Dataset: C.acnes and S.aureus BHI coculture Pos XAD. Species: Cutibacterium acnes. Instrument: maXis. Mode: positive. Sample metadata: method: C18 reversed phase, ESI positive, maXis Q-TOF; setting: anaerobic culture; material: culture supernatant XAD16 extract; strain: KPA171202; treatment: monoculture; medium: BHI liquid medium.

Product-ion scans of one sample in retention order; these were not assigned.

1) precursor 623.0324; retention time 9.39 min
m/z | 393.9707 | 455.9877 | 475.9928 | 477.9903 | 540.0052 | 558.0188 | 619.4395 | 620.4409 | 621.4465 | 623.0315
relative abundance | 21 | 17 | 20 | 46 | 89 | 31 | 61 | 89 | 21 | 100

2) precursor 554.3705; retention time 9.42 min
m/z | 133.0855 | 175.1287 | 177.1100 | 229.1527 | 327.2009 | 371.2326 | 505.3395 | 551.6299 | 552.2897 | 554.3708
relative abundance | 21 | 8 | 15 | 9 | 7 | 8 | 7 | 10 | 5 | 100

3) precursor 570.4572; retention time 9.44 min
m/z | 133.0855 | 134.0887 | 177.1113 | 195.1233 | 221.1351 | 283.2780 | 311.3148 | 364.1871 | 371.2273 | 372.2295
relative abundance | 100 | 10 | 74 | 8 | 18 | 9 | 9 | 9 | 65 | 11

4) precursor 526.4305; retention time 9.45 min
m/z | 133.0854 | 134.0877 | 177.1137 | 195.1219 | 221.1400 | 239.1515 | 240.1551 | 283.1764 | 327.1985 | 328.1996
relative abundance | 100 | 6 | 59 | 11 | 7 | 9 | 9 | 15 | 76 | 8

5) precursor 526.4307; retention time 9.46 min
m/z | 133.0844 | 177.1098 | 178.1139 | 195.1238 | 221.1400 | 237.1311 | 239.1512 | 283.1685 | 327.1991 | 328.2019
relative abundance | 80 | 62 | 9 | 13 | 21 | 7 | 17 | 10 | 100 | 16

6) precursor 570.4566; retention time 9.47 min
m/z | 133.0845 | 177.1104 | 195.1224 | 221.1376 | 265.1684 | 283.1729 | 284.2806 | 327.2023 | 371.2272 | 372.2288
relative abundance | 89 | 86 | 11 | 27 | 10 | 23 | 11 | 27 | 100 | 18

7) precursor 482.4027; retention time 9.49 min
m/z | 133.0859 | 151.0941 | 177.1124 | 195.1196 | 239.1448 | 283.1746 | 284.1775 | 285.0814 | 434.2018 | 479.2556
relative abundance | 100 | 8 | 37 | 22 | 9 | 55 | 10 | 8 | 8 | 8

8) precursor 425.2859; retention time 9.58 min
m/z | 116.0690 | 166.0853 | 197.1226 | 220.0115 | 296.0745 | 310.0903 | 324.3280 | 325.3199 | 327.0994 | 425.2855
relative abundance | 3 | 5 | 4 | 3 | 3 | 5 | 8 | 3 | 4 | 100

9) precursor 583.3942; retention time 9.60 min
m/z | 175.1325 | 176.1337 | 227.0841 | 233.1728 | 339.0945 | 429.2844 | 496.3304 | 581.2516 | 581.2830 | 583.3910
relative abundance | 8 | 7 | 7 | 15 | 6 | 7 | 7 | 6 | 7 | 100

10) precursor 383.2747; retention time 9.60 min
m/z | 126.0938 | 180.0990 | 234.1105 | 263.0986 | 279.1710 | 291.1684 | 336.2268 | 337.2258 | 381.2843 | 383.2734
relative abundance | 10 | 10 | 28 | 31 | 16 | 31 | 85 | 18 | 44 | 100

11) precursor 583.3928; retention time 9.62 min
m/z | 117.0901 | 133.0830 | 175.1340 | 215.1356 | 313.1977 | 371.2294 | 389.2567 | 459.2260 | 581.2783 | 583.3920
relative abundance | 8 | 3 | 8 | 3 | 7 | 4 | 4 | 3 | 6 | 100

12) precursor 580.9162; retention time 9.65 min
m/z | 116.0689 | 117.0913 | 175.1340 | 230.1145 | 233.1716 | 291.2201 | 331.2171 | 389.2567 | 578.4281 | 579.2783
relative abundance | 23 | 100 | 50 | 27 | 53 | 26 | 26 | 27 | 34 | 24
